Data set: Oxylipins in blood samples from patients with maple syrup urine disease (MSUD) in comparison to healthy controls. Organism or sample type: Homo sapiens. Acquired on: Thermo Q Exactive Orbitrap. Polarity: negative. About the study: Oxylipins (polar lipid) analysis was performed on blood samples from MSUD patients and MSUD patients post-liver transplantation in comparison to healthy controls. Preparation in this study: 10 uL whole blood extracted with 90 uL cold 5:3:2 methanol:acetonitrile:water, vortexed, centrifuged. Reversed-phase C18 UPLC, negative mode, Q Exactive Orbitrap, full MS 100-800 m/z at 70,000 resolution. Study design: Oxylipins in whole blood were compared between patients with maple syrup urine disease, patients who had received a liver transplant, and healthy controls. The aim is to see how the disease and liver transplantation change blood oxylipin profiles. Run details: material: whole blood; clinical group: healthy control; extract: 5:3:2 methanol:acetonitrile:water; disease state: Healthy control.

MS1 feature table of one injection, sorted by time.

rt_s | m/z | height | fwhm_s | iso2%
68 | 155.070 | 1.2e5 | 14 | -
68 | 202.073 | 1.2e5 | 15 | -
68 | 140.011 | 1.2e5 | 3 | -
68 | 128.016 | 1.1e5 | 5 | -
68 | 291.100 | 1.0e5 | 7 | -
68 | 421.119 | 1.0e5 | 1 | -
68 | 148.963 | 2.0e5 | 49 | -
68 | 378.133 | 1.4e5 | 1 | -
69 | 213.077 | 1.5e5 | 15 | -
69 | 441.962 | 9.4e4 | 24 | -
69 | 528.202 | 1.2e5 | 6 | -
69 | 287.114 | 1.1e5 | 9 | -
69 | 204.077 | 1.1e5 | 16 | -
69 | 168.066 | 9.4e4 | 20 | -
69 | 380.148 | 4.4e5 | 2 | -
69 | 185.081 | 2.9e5 | 17 | -
69 | 134.060 | 2.8e5 | 6 | -
69 | 213.998 | 2.5e5 | 5 | -
69 | 508.197 | 1.5e5 | 12 | -
69 | 179.101 | 1.4e5 | 59 | -
69 | 161.071 | 1.0e5 | 44 | -
69 | 239.092 | 9.6e4 | 6 | -
70 | 199.097 | 3.4e5 | 8 | -
70 | 301.949 | 3.3e5 | 71 | -
70 | 381.107 | 2.8e5 | 4 | -
70 | 532.198 | 2.4e5 | 8 | -
70 | 332.927 | 2.3e5 | 40 | -
70 | 164.956 | 2.2e5 | 44 | -
70 | 127.039 | 1.8e5 | 26 | -
70 | 767.297 | 1.5e5 | 4 | -
70 | 319.994 | 1.5e5 | 49 | -
70 | 525.236 | 1.3e5 | 7 | -
70 | 137.046 | 1.2e5 | 13 | -
70 | 191.883 | 1.2e5 | 39 | -
70 | 209.129 | 1.1e5 | 22 | -
70 | 315.135 | 1.0e5 | 2 | -
70 | 443.920 | 9.6e4 | 58 | -
70 | 486.192 | 1.2e5 | 4 | -
71 | 241.119 | 3.9e5 | 9 | -
71 | 246.038 | 1.9e5 | 7 | -
71 | 240.099 | 1.0e5 | 4 | -
71 | 412.138 | 1.2e5 | 3 | -
72 | 382.109 | 9.4e4 | 3 | -
72 | 550.244 | 9.3e4 | 2 | -
72 | 374.139 | 1.8e5 | 4 | -
72 | 546.213 | 1.4e5 | 16 | -
72 | 462.192 | 1.3e5 | 5 | -
72 | 559.904 | 9.4e4 | 43 | -
72 | 188.074 | 2.4e5 | 2 | -
72 | 241.069 | 1.1e5 | 5 | -
72 | 610.957 | 1.0e5 | 12 | -
73 | 197.042 | 4.2e5 | 5 | -
73 | 259.014 | 2.6e5 | 5 | -
73 | 277.156 | 2.4e5 | 3 | -
73 | 187.014 | 1.9e5 | 5 | -
73 | 364.877 | 1.0e5 | 24 | -
73 | 249.005 | 1.0e5 | 4 | -
73 | 243.036 | 1.0e5 | 6 | -
73 | 552.895 | 9.0e4 | 17 | -
73 | 203.001 | 5.8e5 | 5 | -
73 | 192.114 | 1.4e5 | 57 | -
73 | 323.963 | 1.0e5 | 11 | -
73 | 530.912 | 1.9e5 | 33 | -
73 | 455.125 | 1.3e5 | 7 | -
74 | 472.176 | 2.3e5 | 5 | -
74 | 272.162 | 2.1e5 | 3 | -
74 | 187.097 | 3.0e5 | 17 | -
74 | 108.044 | 2.9e5 | 58 | -
74 | 237.080 | 1.6e5 | 6 | -
75 | 126.935 | 2.5e5 | 171 | -
75 | 146.081 | 1.8e5 | 44 | -
75 | 186.113 | 4.6e5 | 5 | -
75 | 547.958 | 2.4e5 | 67 | -
75 | 374.979 | 9.1e4 | 13 | -
75 | 299.090 | 2.7e5 | 4 | -
75 | 317.864 | 1.1e5 | 40 | -
75 | 127.075 | 1.1e5 | 13 | -
75 | 354.922 | 9.8e4 | 37 | -
76 | 439.130 | 1.6e5 | 5 | -
76 | 260.096 | 9.0e4 | 2 | -
77 | 185.027 | 9.8e4 | 4 | -
78 | 209.045 | 1.8e5 | 8 | -
78 | 366.877 | 9.2e4 | 37 | -
78 | 137.071 | 4.4e5 | 61 | -
78 | 274.112 | 3.0e5 | 4 | -
78 | 411.926 | 2.9e5 | 37 | -
78 | 133.051 | 1.3e5 | 4 | -
78 | 473.953 | 1.2e5 | 68 | -
78 | 140.070 | 6.1e5 | 58 | -
78 | 442.163 | 1.7e5 | 6 | -
78 | 530.218 | 1.2e5 | 7 | -
78 | 294.146 | 1.0e5 | 36 | -
78 | 195.113 | 9.8e4 | 37 | -
78 | 166.086 | 9.1e4 | 16 | -
79 | 255.135 | 2.4e5 | 42 | -
79 | 140.082 | 1.4e5 | 52 | -
79 | 154.097 | 1.3e5 | 56 | -
79 | 139.086 | 1.2e5 | 42 | -
79 | 368.148 | 5.5e5 | 6 | -
79 | 348.905 | 5.2e5 | 46 | -
